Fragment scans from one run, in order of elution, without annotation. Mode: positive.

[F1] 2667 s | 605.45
    327.22,"100"
    603.42,"30"
    602.47,"22"
    302.22,"22"
    328.24,"21"
    605.45,"20"
    602.39,"19"
    605.42,"19"
    467.35,"18"
    277.84,"15"
    603.88,"14"
    423.68,"13"
    605.52,"13"
    602.53,"12"
    603.32,"11"
    177.13,"11"
    469.27,"10"
    88.65,"10"
    517.37,"10"
    465.85,"10"
    605.28,"9"
    537.54,"9"

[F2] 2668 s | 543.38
    543.38,"100"
    103.43,"55"
    541.31,"47"
    287.13,"46"
    117.09,"45"
    541.44,"45"
    457.38,"44"
    497.58,"44"
    541.56,"44"
    461.22,"43"
    476.33,"43"
    368.29,"42"
    367.30,"40"
    541.27,"39"
    397.21,"37"
    124.94,"34"
    477.23,"34"
    543.30,"34"
    195.12,"33"
    328.19,"32"
    149.04,"31"
    411.24,"31"

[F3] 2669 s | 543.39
    543.38,"100"
    541.27,"61"
    149.05,"52"
    383.32,"39"
    541.53,"37"
    305.15,"36"
    457.72,"35"
    150.05,"34"
    129.99,"33"
    543.29,"33"
    484.26,"32"
    540.36,"29"
    312.31,"28"
    479.18,"28"
    368.29,"27"
    399.28,"27"
    502.22,"27"
    168.06,"26"
    396.22,"26"
    415.32,"26"
    271.98,"25"
    393.15,"25"

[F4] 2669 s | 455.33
    455.33,"100"
    325.16,"27"
    188.10,"25"
    453.27,"22"
    187.03,"21"
    171.01,"20"
    455.26,"20"
    452.30,"18"
    364.27,"17"
    455.37,"17"
    327.33,"17"
    413.27,"17"
    453.24,"17"
    315.18,"12"
    405.97,"10"
    395.26,"9"
    414.27,"9"
    338.31,"9"
    455.41,"8"
    352.11,"8"
    455.51,"7"
    439.71,"6"

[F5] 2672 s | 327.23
    327.23,"100"
    239.03,"10"
    247.25,"10"
    325.27,"9"
    135.28,"8"
    119.57,"8"
    159.27,"8"
    268.56,"8"
    193.08,"8"
    287.02,"8"
    118.36,"8"
    164.80,"7"
    317.84,"6"
    325.14,"6"
    327.16,"6"
    112.39,"5"
    136.57,"5"
    157.03,"5"
    254.28,"4"
    325.06,"3"
    327.48,"3"
    71.86,"1"

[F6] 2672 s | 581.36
    581.36,"100"
    581.40,"82"
    410.29,"61"
    435.34,"39"
    327.23,"35"
    578.40,"34"
    333.24,"31"
    579.56,"31"
    167.14,"29"
    577.42,"29"
    255.73,"28"
    409.29,"28"
    549.30,"28"
    578.49,"27"
    579.37,"26"
    579.43,"26"
    515.44,"26"
    550.31,"26"
    301.20,"25"
    435.26,"24"
    577.36,"24"
    579.48,"22"

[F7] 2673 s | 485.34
    485.35,"100"
    421.28,"47"
    483.37,"41"
    301.14,"23"
    441.31,"22"
    470.10,"21"
    483.65,"18"
    453.00,"18"
    483.42,"17"
    66.30,"17"
    411.01,"17"
    482.27,"17"
    420.34,"16"
    299.15,"15"
    441.29,"15"
    202.99,"15"
    441.30,"15"
    482.37,"12"
    201.00,"12"
    385.24,"11"
    143.83,"9"
    385.06,"6"

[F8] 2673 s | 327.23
    327.23,"100"
    325.17,"12"
    204.98,"9"
    325.27,"8"
    317.20,"7"
    128.12,"7"
    133.18,"7"
    197.08,"7"
    266.29,"7"
    307.05,"7"
    275.25,"7"
    66.48,"6"
    157.68,"6"
    84.30,"6"
    238.91,"6"
    327.30,"6"
    274.55,"5"
    166.96,"5"
    327.06,"5"
    69.44,"4"
    289.61,"4"
    138.81,"4"

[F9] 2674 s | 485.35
    421.28,"100"
    483.39,"67"
    485.35,"59"
    483.38,"44"
    483.36,"42"
    483.30,"38"
    141.08,"36"
    362.95,"35"
    441.30,"34"
    442.32,"34"
    485.10,"28"
    425.39,"27"
    459.45,"27"
    485.42,"23"
    265.23,"23"
    439.34,"23"
    485.25,"23"
    485.40,"23"
    483.27,"22"
    359.30,"21"
    465.66,"21"
    227.52,"20"

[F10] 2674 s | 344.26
    344.26,"100"
    48.32,"53"
    110.06,"45"
    256.22,"37"
    222.00,"35"
    342.31,"34"
    302.63,"33"
    342.22,"28"
    343.91,"28"
    344.18,"26"
    139.77,"25"
    327.24,"25"
    240.27,"24"
    148.98,"22"
    341.27,"18"
    317.42,"15"
    139.79,"11"
    172.50,"5"

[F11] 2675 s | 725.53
    327.23,"100"
    725.52,"17"
    328.24,"15"
    723.59,"13"
    146.98,"12"
    725.57,"12"
    307.53,"11"
    421.29,"11"
    685.43,"11"
    347.29,"11"
    286.84,"10"
    181.16,"10"
    164.92,"9"
    416.28,"9"
    541.41,"9"
    559.52,"9"
    339.09,"9"
    583.53,"9"
    687.44,"9"
    98.11,"9"
    441.23,"9"
    495.26,"9"

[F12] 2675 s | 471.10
    471.34,"100"
    471.10,"92"
    116.06,"79"
    432.52,"48"
    54.50,"43"
    462.64,"42"
    403.22,"40"
    137.13,"38"
    239.12,"38"
    321.57,"38"
    249.21,"36"
    309.12,"36"
    469.36,"36"
    172.11,"33"
    314.08,"33"
    415.29,"32"
    189.99,"30"
    468.39,"30"
    441.26,"28"
    403.25,"27"
    410.77,"27"
    414.25,"27"

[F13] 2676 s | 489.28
    421.29,"100"
    423.30,"24"
    489.34,"22"
    486.34,"21"
    422.30,"17"
    489.38,"16"
    487.36,"15"
    486.26,"14"
    422.39,"14"
    168.02,"12"
    486.38,"12"
    421.14,"10"
    423.02,"10"
    487.31,"10"
    410.00,"9"
    415.27,"8"
    489.25,"8"
    213.96,"8"
    218.09,"8"
    383.51,"8"
    156.07,"8"
    443.28,"7"

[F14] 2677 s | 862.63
    862.62,"100"
    679.57,"50"
    657.58,"44"
    860.62,"42"
    229.99,"34"
    797.51,"34"
    862.51,"33"
    146.98,"31"
    305.26,"29"
    175.14,"28"
    805.79,"27"
    677.45,"27"
    681.56,"27"
    298.11,"25"
    680.59,"25"
    804.66,"25"
    469.26,"25"
    515.35,"25"
    682.65,"25"
    859.10,"25"
    99.12,"24"
    263.24,"24"

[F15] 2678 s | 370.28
    370.28,"100"
    121.10,"13"
    141.08,"13"
    352.32,"13"
    125.06,"12"
    267.00,"12"
    114.04,"12"
    368.38,"12"
    368.42,"12"
    109.10,"12"
    142.08,"11"
    307.24,"11"
    368.48,"11"
    156.26,"11"
    190.17,"11"
    370.40,"10"
    238.85,"10"
    128.26,"9"
    134.06,"9"
    266.28,"9"
    368.29,"9"
    194.19,"9"

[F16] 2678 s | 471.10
    471.10,"100"
    471.33,"68"
    172.11,"66"
    116.05,"59"
    371.29,"33"
    239.13,"31"
    469.35,"31"
    429.09,"30"
    185.07,"28"
    188.05,"28"
    263.13,"28"
    471.17,"27"
    210.07,"26"
    218.07,"26"
    345.13,"25"
    286.04,"24"
    469.21,"23"
    467.83,"22"
    271.47,"22"
    121.91,"21"
    415.55,"21"
    467.62,"20"

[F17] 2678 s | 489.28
    421.29,"100"
    422.30,"12"
    487.34,"11"
    343.02,"9"
    489.34,"9"
    176.99,"8"
    154.59,"8"
    486.33,"7"
    193.07,"6"
    364.96,"6"
    392.60,"6"
    423.31,"6"
    303.66,"6"
    389.30,"5"
    173.84,"5"
    214.43,"5"
    422.76,"5"
    487.29,"5"
    395.21,"5"
    259.06,"5"
    423.83,"5"
    489.41,"5"

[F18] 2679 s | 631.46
    327.23,"100"
    631.46,"90"
    233.81,"33"
    503.16,"32"
    631.53,"32"
    631.56,"31"
    598.39,"31"
    301.09,"29"
    488.18,"29"
    444.30,"29"
    629.46,"29"
    250.17,"27"
    223.82,"26"
    240.80,"26"
    629.41,"26"
    49.70,"25"
    629.51,"25"
    549.53,"25"
    612.39,"24"
    270.15,"22"
    563.48,"22"
    95.64,"22"

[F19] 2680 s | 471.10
    471.11,"100"
    471.34,"84"
    116.05,"61"
    172.11,"60"
    469.39,"43"
    173.15,"40"
    139.07,"34"
    427.18,"32"
    468.28,"32"
    469.30,"32"
    370.28,"31"
    469.23,"31"
    211.72,"30"
    284.02,"29"
    153.00,"28"
    274.77,"28"
    319.20,"27"
    369.72,"27"
    128.14,"25"
    174.11,"22"
    98.11,"22"
    338.80,"19"

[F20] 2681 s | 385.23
    385.24,"100"
    370.28,"39"
    383.32,"39"
    382.30,"27"
    128.11,"26"
    315.28,"26"
    127.05,"25"
    172.13,"23"
    324.28,"23"
    383.27,"23"
    385.30,"23"
    366.98,"22"
    366.25,"20"
    266.29,"19"
    338.33,"18"
    211.14,"17"
    279.10,"17"
    344.23,"17"
    249.15,"17"
    385.17,"16"
    264.26,"15"
    195.89,"13"

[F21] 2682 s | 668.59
    668.60,"100"
    665.50,"43"
    668.52,"34"
    666.57,"25"
    579.92,"17"
    205.20,"17"
    666.52,"17"
    541.32,"16"
    490.36,"16"
    597.14,"16"
    313.27,"15"
    327.24,"15"
    336.34,"15"
    665.37,"14"
    668.42,"14"
    666.67,"14"
    668.53,"14"
    95.08,"13"
    339.29,"13"
    668.74,"13"
    266.06,"13"
    563.29,"13"

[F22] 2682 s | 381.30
    381.30,"100"
    381.34,"22"
    379.20,"20"
    351.41,"18"
    253.14,"17"
    258.96,"17"
    293.16,"17"
    199.10,"16"
    379.33,"13"
    379.23,"13"
    293.12,"12"
    343.20,"12"
    366.24,"11"
    381.24,"8"
    285.76,"6"
    311.14,"5"
    381.66,"5"
    276.06,"2"

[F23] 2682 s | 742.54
    742.55,"100"
    605.54,"47"
    107.09,"36"
    739.54,"36"
    592.37,"34"
    162.97,"32"
    740.50,"32"
    740.58,"32"
    548.25,"29"
    606.57,"28"
    479.31,"28"
    603.53,"28"
    124.78,"26"
    680.46,"25"
    120.97,"25"
    347.14,"25"
    561.34,"25"
    563.53,"25"
    381.32,"23"
    631.47,"22"
    742.44,"22"
    184.07,"22"

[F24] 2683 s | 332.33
    332.33,"100"
    137.10,"35"
    330.29,"31"
    89.29,"30"
    172.11,"30"
    111.04,"29"
    330.21,"27"
    162.43,"26"
    240.27,"25"
    241.84,"24"
    323.76,"23"
    230.91,"23"
    181.87,"20"
    265.46,"10"
    332.22,"8"
    128.07,"4"

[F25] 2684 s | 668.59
    668.59,"100"
    668.51,"51"
    665.52,"35"
    666.58,"23"
    664.94,"18"
    283.28,"16"
    113.59,"15"
    327.22,"14"
    463.19,"13"
    556.46,"12"
    385.32,"12"
    551.00,"11"
    319.46,"11"
    395.23,"11"
    265.26,"11"
    377.23,"11"
    668.40,"11"
    361.02,"10"
    465.80,"10"
    665.57,"10"
    666.64,"10"
    465.19,"10"

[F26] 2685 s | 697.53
    697.53,"100"
    514.46,"61"
    517.39,"55"
    146.98,"54"
    477.68,"47"
    638.45,"46"
    695.51,"43"
    174.76,"38"
    565.88,"37"
    367.29,"35"
    392.02,"35"
    697.21,"35"
    694.49,"34"
    119.03,"33"
    693.48,"33"
    462.31,"33"
    694.43,"33"
    697.24,"33"
    164.99,"32"
    638.49,"32"
    693.31,"32"
    104.23,"30"

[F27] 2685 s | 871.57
    533.25,"100"
    871.58,"93"
    869.54,"53"
    693.48,"52"
    694.50,"49"
    871.57,"49"
    472.35,"47"
    868.68,"46"
    595.28,"43"
    753.89,"43"
    164.01,"43"
    340.30,"43"
    125.00,"39"
    226.95,"39"
    477.16,"39"
    583.34,"39"
    683.54,"39"
    867.65,"39"
    160.99,"39"
    149.14,"38"
    594.30,"38"
    869.79,"38"

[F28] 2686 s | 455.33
    455.33,"100"
    453.23,"58"
    453.29,"43"
    218.21,"35"
    453.33,"28"
    453.79,"28"
    155.06,"24"
    385.24,"22"
    293.88,"21"
    451.99,"20"
    150.37,"17"
    455.39,"17"
    307.68,"16"
    400.26,"4"

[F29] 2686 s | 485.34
    421.29,"100"
    485.34,"83"
    483.38,"33"
    127.17,"19"
    221.15,"18"
    294.69,"17"
    270.83,"16"
    441.31,"16"
    482.12,"14"
    449.77,"14"
    349.18,"13"
    482.81,"13"
    152.11,"13"
    352.13,"10"
    483.27,"10"
    483.31,"10"
    404.22,"10"
    422.94,"10"
    481.94,"10"
    439.67,"9"
    481.58,"9"
    485.15,"7"

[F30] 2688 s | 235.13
    235.13,"100"
    235.19,"39"
    214.15,"32"
    212.13,"28"
    215.96,"25"
    187.87,"23"
    215.12,"21"
    152.99,"21"
    235.07,"20"
    215.02,"19"
    127.38,"4"

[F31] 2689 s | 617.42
    617.43,"100"
    617.57,"31"
    617.51,"26"
    280.21,"16"
    584.75,"16"
    547.50,"16"
    614.44,"15"
    291.85,"15"
    614.85,"14"
    615.37,"14"
    518.18,"13"
    615.51,"13"
    266.28,"12"
    463.28,"12"
    614.38,"12"
    282.17,"12"
    265.26,"11"
    614.58,"11"
    613.97,"11"
    398.18,"11"
    615.57,"10"
    551.34,"10"

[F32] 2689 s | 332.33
    332.33,"100"
    240.27,"56"
    289.17,"46"
    332.21,"33"
    307.22,"32"
    129.99,"27"
    282.92,"27"
    178.09,"25"
    221.19,"22"
    250.91,"20"
    288.17,"9"
    82.19,"4"
    274.71,"4"

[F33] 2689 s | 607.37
    327.23,"100"
    607.38,"44"
    328.23,"21"
    603.39,"14"
    604.41,"12"
    435.31,"12"
    311.29,"12"
    328.28,"11"
    204.24,"10"
    85.71,"9"
    282.99,"9"
    441.30,"9"
    491.40,"9"
    175.42,"9"
    251.75,"9"
    139.02,"8"
    184.08,"8"
    130.15,"8"
    212.65,"8"
    605.54,"7"
    538.56,"7"
    605.48,"7"

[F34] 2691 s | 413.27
    413.27,"100"
    411.31,"52"
    139.84,"35"
    413.34,"32"
    345.20,"29"
    411.38,"27"
    410.25,"25"
    327.24,"24"
    319.31,"23"
    223.98,"23"
    131.36,"21"
    294.32,"21"
    377.32,"21"
    395.32,"21"
    413.34,"21"
    129.44,"21"
    301.14,"21"
    371.16,"18"
    325.27,"18"
    327.22,"18"
    348.38,"17"
    155.06,"16"

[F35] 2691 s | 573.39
    573.39,"100"
    570.36,"22"
    478.93,"22"
    573.53,"20"
    505.32,"18"
    557.56,"18"
    239.16,"17"
    535.01,"17"
    303.66,"16"
    554.49,"16"
    367.16,"15"
    175.95,"15"
    420.66,"15"
    533.34,"14"
    573.32,"14"
    271.24,"14"
    531.55,"13"
    560.39,"13"
    207.21,"12"
    443.36,"12"
    515.43,"12"
    405.48,"12"

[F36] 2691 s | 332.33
    332.33,"100"
    240.29,"65"
    240.27,"50"
    264.13,"41"
    172.40,"41"
    230.90,"39"
    51.60,"38"
    121.01,"34"
    260.21,"29"
    330.23,"29"
    183.06,"27"
    241.27,"26"
    263.13,"25"
    208.83,"24"
    212.01,"23"
    330.26,"20"
    240.91,"19"
    191.02,"16"

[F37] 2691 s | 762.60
    184.07,"100"
    762.60,"66"
    226.95,"47"
    760.60,"28"
    362.92,"23"
    758.56,"22"
    427.27,"22"
    335.90,"20"
    85.57,"19"
    120.97,"19"
    158.51,"19"
    184.11,"19"
    186.08,"18"
    759.49,"18"
    178.48,"17"
    437.31,"17"
    692.54,"17"
    699.50,"17"
    146.98,"16"
    182.96,"16"
    393.24,"16"
    691.87,"16"

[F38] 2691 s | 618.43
    618.43,"100"
    618.52,"77"
    616.43,"66"
    615.49,"52"
    615.41,"45"
    533.50,"44"
    615.52,"43"
    616.56,"43"
    466.32,"40"
    423.27,"39"
    611.34,"39"
    350.22,"38"
    203.14,"36"
    600.48,"36"
    572.48,"35"
    412.27,"33"
    466.82,"33"
    616.50,"31"
    179.07,"30"
    183.13,"30"
    477.32,"30"
    615.45,"30"

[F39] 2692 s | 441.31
    441.31,"100"
    138.79,"22"
    161.13,"22"
    336.45,"22"
    371.18,"20"
    441.40,"19"
    187.15,"17"
    332.32,"16"
    371.15,"16"
    438.75,"15"
    439.22,"15"
    299.96,"14"
    438.22,"14"
    289.25,"14"
    441.68,"14"
    77.73,"13"
    146.74,"13"
    217.04,"13"
    327.22,"13"
    402.82,"12"
    439.53,"11"
    177.12,"11"

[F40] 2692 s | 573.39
    573.40,"100"
    573.51,"21"
    573.45,"12"
    571.50,"12"
    570.85,"11"
    569.85,"10"
    501.36,"10"
    228.20,"9"
    218.79,"9"
    571.36,"9"
    413.26,"9"
    523.18,"9"
    305.04,"8"
    366.70,"8"
    422.29,"8"
    573.57,"8"
    246.11,"8"
    185.94,"7"
    396.03,"7"
    181.08,"7"
    418.68,"7"
    557.40,"7"

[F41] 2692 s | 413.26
    413.27,"100"
    413.34,"55"
    411.30,"43"
    214.10,"34"
    237.03,"33"
    371.18,"33"
    327.27,"31"
    413.31,"31"
    413.32,"24"
    266.09,"22"
    302.13,"22"
    373.15,"22"
    214.16,"21"
    342.50,"20"
    384.21,"18"
    312.08,"17"
    383.74,"16"
    377.34,"15"
    411.19,"14"
    381.29,"11"
    327.20,"8"
    56.28,"4"

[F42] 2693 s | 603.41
    603.42,"100"
    603.39,"68"
    195.01,"64"
    600.39,"61"
    601.45,"61"
    601.33,"58"
    214.15,"57"
    497.35,"57"
    601.39,"56"
    250.18,"55"
    364.38,"54"
    210.99,"49"
    178.99,"46"
    329.22,"44"
    600.36,"44"
    601.30,"44"
    600.38,"43"
    603.03,"42"
    603.47,"42"
    64.75,"41"
    603.21,"39"
    600.46,"38"

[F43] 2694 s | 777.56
    777.58,"100"
    184.07,"47"
    146.98,"45"
    732.51,"43"
    133.98,"41"
    271.00,"39"
    131.09,"34"
    202.05,"32"
    421.30,"32"
    474.63,"29"
    709.16,"26"
    710.28,"26"
    331.21,"26"
    385.28,"25"
    463.20,"25"
    327.24,"25"
    777.95,"25"
    184.10,"24"
    774.55,"24"
    173.13,"23"
    635.66,"23"
    311.27,"23"

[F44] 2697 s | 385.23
    385.25,"100"
    330.05,"48"
    270.26,"44"
    286.45,"39"
    57.81,"36"
    385.28,"36"
    110.09,"35"
    219.10,"34"
    366.37,"33"
    383.17,"28"
    346.22,"27"
    365.38,"27"
    385.36,"25"
    249.92,"24"
    327.22,"24"
    383.32,"23"
    385.44,"22"
    383.22,"19"
    383.26,"18"
    385.24,"18"
    379.58,"17"
    381.33,"14"

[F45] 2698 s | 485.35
    485.34,"100"
    421.29,"48"
    421.33,"32"
    127.38,"32"
    485.45,"31"
    226.96,"30"
    421.36,"30"
    353.26,"28"
    482.32,"27"
    434.66,"26"
    98.90,"23"
    351.98,"23"
    364.92,"23"
    482.28,"23"
    200.75,"21"
    399.23,"21"
    485.49,"21"
    49.21,"20"
    374.52,"20"
    482.81,"20"
    483.23,"20"
    371.15,"19"

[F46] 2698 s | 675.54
    184.07,"100"
    401.94,"61"
    672.60,"41"
    109.27,"38"
    540.82,"37"
    675.43,"32"
    673.57,"31"
    266.95,"27"
    503.37,"27"
    671.60,"27"
    277.17,"26"
    198.12,"26"
    673.45,"26"
    226.96,"25"
    502.20,"25"
    650.43,"25"
    675.47,"25"
    135.00,"24"
    639.92,"24"
    675.54,"24"
    608.34,"22"
    672.64,"22"

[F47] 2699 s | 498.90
    226.95,"100"
    362.93,"71"
    496.31,"67"
    496.52,"43"
    60.68,"42"
    467.31,"39"
    160.00,"33"
    227.96,"33"
    496.81,"33"
    441.30,"31"
    270.97,"31"
    279.15,"31"
    430.90,"31"
    147.12,"30"
    294.93,"29"
    247.16,"28"
    395.04,"28"
    362.95,"28"
    217.14,"27"
    497.38,"27"
    327.23,"26"
    495.79,"26"

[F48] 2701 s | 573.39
    573.40,"100"
    573.67,"17"
    573.70,"16"
    135.01,"16"
    193.13,"15"
    286.84,"15"
    527.41,"14"
    569.87,"13"
    515.32,"13"
    571.50,"12"
    370.04,"12"
    226.94,"11"
    570.48,"11"
    573.55,"11"
    237.14,"11"
    323.81,"11"
    571.33,"11"
    370.29,"11"
    540.39,"11"
    530.17,"10"
    311.19,"10"
    570.36,"10"

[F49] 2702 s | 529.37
    529.37,"100"
    395.23,"23"
    300.07,"22"
    496.30,"21"
    527.32,"20"
    461.58,"20"
    226.95,"18"
    527.39,"18"
    327.22,"18"
    463.20,"18"
    361.24,"17"
    395.58,"17"
    496.35,"17"
    498.84,"17"
    525.83,"17"
    496.09,"16"
    526.32,"16"
    185.07,"15"
    526.37,"15"
    526.83,"15"
    191.02,"14"
    417.28,"14"

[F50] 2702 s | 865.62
    865.61,"100"
    226.95,"36"
    184.07,"30"
    863.65,"29"
    798.55,"24"
    800.49,"22"
    226.98,"20"
    826.54,"19"
    835.61,"19"
    208.01,"18"
    662.61,"17"
    735.43,"17"
    748.15,"17"
    862.52,"17"
    857.49,"16"
    599.19,"16"
    782.45,"16"
    794.55,"16"
    247.44,"15"
    587.10,"15"
    593.01,"15"
    863.51,"15"

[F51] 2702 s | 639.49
    639.50,"100"
    639.43,"61"
    301.12,"50"
    428.28,"50"
    463.22,"48"
    606.41,"47"
    636.39,"44"
    379.17,"43"
    485.28,"41"
    569.41,"41"
    354.26,"40"
    371.16,"40"
    451.79,"40"
    567.56,"40"
    599.23,"39"
    313.25,"39"
    362.92,"38"
    430.92,"38"
    635.89,"38"
    226.95,"37"
    639.59,"37"
    213.15,"36"

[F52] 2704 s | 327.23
    327.22,"100"
    88.73,"32"
    325.16,"31"
    148.40,"28"
    99.35,"27"
    325.20,"27"
    47.24,"25"
    157.10,"23"
    309.19,"23"
    75.83,"21"
    288.92,"20"
    57.68,"19"
    57.11,"17"
    224.14,"16"
    324.15,"16"
    77.70,"13"
    323.12,"10"
    175.25,"9"
    90.79,"4"

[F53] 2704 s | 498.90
    226.95,"100"
    496.33,"59"
    90.98,"33"
    495.33,"33"
    496.33,"33"
    475.45,"32"
    228.96,"28"
    123.01,"27"
    362.92,"27"
    158.97,"26"
    497.40,"25"
    372.25,"24"
    331.21,"22"
    86.33,"22"
    61.57,"21"
    456.18,"21"
    125.47,"20"
    223.63,"20"
    432.25,"20"
    495.84,"20"
    342.27,"19"
    196.92,"18"

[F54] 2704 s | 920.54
    920.53,"100"
    669.49,"86"
    918.59,"84"
    920.57,"79"
    852.56,"78"
    917.65,"76"
    311.00,"67"
    734.58,"67"
    475.37,"66"
    571.44,"66"
    463.20,"64"
    920.67,"64"
    667.14,"63"
    920.16,"59"
    411.31,"58"
    602.51,"58"
    747.96,"58"
    920.35,"58"
    651.52,"55"
    385.21,"54"
    781.59,"54"
    854.55,"54"

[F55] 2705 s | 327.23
    327.22,"100"
    314.23,"34"
    305.08,"24"
    327.28,"24"
    257.11,"19"
    178.29,"15"
    273.72,"15"
    325.16,"13"
    229.03,"12"
    325.22,"12"
    79.85,"3"

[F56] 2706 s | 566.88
    226.95,"100"
    294.94,"58"
    158.96,"56"
    173.30,"51"
    83.21,"47"
    266.30,"43"
    312.28,"43"
    142.93,"42"
    299.30,"39"
    564.45,"39"
    564.52,"38"
    428.95,"36"
    498.26,"36"
    257.11,"33"
    379.32,"33"
    455.32,"33"
    533.86,"33"
    103.57,"32"
    495.33,"32"
    565.36,"32"
    566.55,"32"
    300.86,"31"

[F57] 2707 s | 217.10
    217.10,"100"
    60.59,"36"
    172.09,"31"
    133.09,"27"
    199.14,"24"
    85.56,"19"
    217.17,"19"
    217.04,"18"

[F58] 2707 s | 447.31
    445.28,"100"
    347.86,"40"
    447.31,"40"
    116.13,"35"
    226.97,"34"
    243.96,"34"
    444.31,"33"
    445.79,"33"
    308.15,"32"
    385.33,"32"
    381.30,"31"
    229.97,"31"
    444.80,"31"
    72.36,"28"
    242.93,"28"
    447.37,"28"
    381.33,"27"
    445.37,"24"
    382.30,"22"
    447.13,"22"
    350.81,"20"
    358.27,"20"

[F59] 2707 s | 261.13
    261.14,"100"
    96.56,"50"
    173.12,"40"
    259.04,"39"
    248.14,"31"
    246.13,"29"
    167.06,"28"
    247.13,"21"
    180.99,"20"
    234.28,"20"

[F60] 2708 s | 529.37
    529.37,"100"
    527.44,"20"
    527.34,"19"
    483.36,"19"
    333.16,"18"
    525.86,"18"
    526.34,"17"
    526.37,"17"
    525.77,"16"
    529.49,"15"
    494.28,"14"
    495.71,"14"
    264.14,"14"
    315.13,"13"
    472.40,"13"
    331.17,"13"
    348.21,"13"
    463.20,"13"
    506.36,"12"
    193.06,"12"
    338.29,"12"
    529.28,"12"

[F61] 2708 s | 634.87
    430.92,"100"
    353.23,"93"
    226.95,"72"
    362.93,"61"
    309.31,"50"
    294.94,"49"
    598.91,"47"
    158.96,"43"
    313.27,"43"
    282.27,"42"
    568.60,"41"
    610.31,"40"
    217.13,"39"
    303.12,"39"
    355.25,"39"
    600.85,"39"
    633.35,"38"
    631.51,"37"
    467.27,"37"
    60.72,"35"
    632.44,"35"
    306.17,"34"

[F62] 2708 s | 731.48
    729.62,"100"
    666.51,"96"
    327.22,"87"
    350.25,"81"
    731.59,"77"
    728.53,"75"
    341.29,"70"
    728.51,"70"
    283.26,"68"
    729.52,"68"
    311.28,"67"
    337.29,"67"
    639.75,"65"
    293.29,"64"
    333.96,"64"
    337.26,"64"
    663.95,"62"
    668.41,"62"
    587.52,"61"
    640.57,"61"
    110.72,"59"
    149.10,"59"

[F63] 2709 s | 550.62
    550.62,"100"
    193.06,"46"
    298.35,"46"
    184.07,"45"
    548.85,"40"
    511.33,"38"
    547.85,"36"
    548.32,"35"
    550.38,"35"
    270.27,"31"
    548.37,"31"
    209.06,"29"
    313.15,"29"
    545.11,"28"
    406.74,"28"
    547.34,"28"
    548.51,"27"
    296.35,"26"
    277.07,"25"
    490.26,"24"
    547.38,"23"
    505.25,"21"

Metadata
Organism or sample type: Mus musculus
Mass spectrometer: maXis
This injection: material: intestine
Data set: Autism MIA mouse model 20140808
Keywords: proteomics
